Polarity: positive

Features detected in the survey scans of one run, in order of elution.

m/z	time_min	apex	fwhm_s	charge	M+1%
708.717	17.04	3.9e1	5	-	-
563.526	17.04	3.8e1	3	-	-
710.685	17.04	2.7e1	3	-	-
537.521	17.04	2.6e1	9	-	-
498.512	17.04	2.3e1	4	-	-
730.718	17.04	2.3e1	8	-	-
595.493	17.04	2.1e1	5	-	-
526.429	17.04	2.1e1	3	-	-
562.542	17.05	4.8e1	4	-	-
615.555	17.05	4.3e1	6	-	-
522.508	17.05	3.6e1	4	-	-
489.354	17.05	3.0e1	7	-	-
713.687	17.05	2.9e1	4	-	-
910.500	17.05	2.8e1	5	-	-
950.532	17.05	2.7e1	2	-	-
385.301	17.05	2.5e1	3	-	-
963.581	17.05	2.5e1	4	-	-
907.483	17.05	2.1e1	9	-	-
545.485	17.05	2.0e1	6	-	-
587.535	17.06	3.7e1	11	-	-
916.478	17.06	3.6e1	3	-	-
657.601	17.06	3.5e1	6	-	-
487.371	17.06	3.3e1	6	-	-
569.594	17.06	3.0e1	4	-	-
1024.674	17.06	2.1e1	8	-	-
998.657	17.06	1.9e1	3	-	-
949.521	17.06	1.9e1	4	-	-
542.451	17.06	1.6e1	3	-	-
603.565	17.06	4.8e1	5	-	-
888.531	17.06	4.8e1	5	-	-
567.574	17.06	4.2e1	6	-	-
721.733	17.06	2.5e1	4	-	-
927.504	17.06	2.4e1	5	-	-
690.685	17.07	5.0e1	6	-	-
563.536	17.07	4.5e1	7	-	-
573.525	17.07	4.3e1	6	-	-
686.656	17.07	4.1e1	8	-	-
848.502	17.07	3.8e1	5	-	-
641.602	17.07	3.7e1	4	-	-
628.590	17.07	3.5e1	3	-	-
673.633	17.07	3.4e1	4	-	-
669.625	17.07	3.4e1	6	-	-
146.988	17.07	3.4e1	8	-	-
510.514	17.07	3.3e1	6	-	-
625.642	17.07	2.9e1	7	-	-
509.493	17.07	2.8e1	4	-	-
995.532	17.07	2.5e1	4	-	-
1001.518	17.07	1.9e1	5	-	-
595.595	17.08	5.0e1	6	-	-
629.586	17.08	4.3e1	5	-	-
643.605	17.08	3.6e1	10	-	-
547.497	17.08	3.4e1	12	-	-
535.507	17.08	3.2e1	11	-	-
573.511	17.08	3.0e1	10	-	-
949.507	17.08	2.7e1	7	-	-
619.602	17.09	5.6e1	8	-	-
579.566	17.09	5.4e1	6	-	-
591.567	17.09	4.8e1	21	-	-
524.521	17.09	4.7e1	9	-	-
551.540	17.09	4.6e1	4	-	-
670.625	17.09	4.5e1	11	-	-
546.496	17.09	4.1e1	5	-	-
445.318	17.09	3.5e1	4	-	-
313.242	17.09	3.4e1	15	-	-
685.647	17.09	3.4e1	7	-	-
511.506	17.09	2.5e1	5	-	-
459.336	17.09	2.5e1	4	-	-
583.498	17.09	2.3e1	4	-	-
736.675	17.09	2.1e1	5	-	-
492.458	17.09	1.7e1	11	-	-
503.436	17.09	1.6e1	4	-	-
548.525	17.10	4.8e1	10	-	-
572.504	17.10	4.5e1	5	-	-
642.593	17.10	4.1e1	7	-	-
671.627	17.10	3.1e1	5	-	-
508.490	17.10	2.6e1	9	-	-
611.528	17.10	2.1e1	4	-	-
542.567	17.10	1.7e1	8	-	-
619.591	17.11	5.6e1	14	-	-
600.549	17.11	5.2e1	7	-	-
691.687	17.11	4.1e1	3	-	-
512.524	17.11	3.4e1	4	-	-
626.567	17.11	2.9e1	4	-	-
571.495	17.11	2.7e1	2	-	-
542.574	17.11	2.6e1	4	-	-
519.469	17.11	2.5e1	5	-	-
371.283	17.11	2.3e1	4	-	-
500.514	17.11	1.8e1	3	-	-
512.420	17.11	1.8e1	4	-	-
619.445	17.11	1.7e1	4	-	-
331.218	17.11	1.4e1	6	-	-
605.583	17.12	5.5e1	9	-	-
602.569	17.12	5.5e1	21	-	-
658.626	17.12	5.3e1	4	-	-
686.648	17.12	4.6e1	4	-	-
589.552	17.12	4.1e1	9	-	-
510.514	17.12	3.2e1	11	-	-
726.672	17.12	2.7e1	4	-	-
518.473	17.12	2.7e1	13	-	-
484.492	17.12	2.0e1	7	-	-
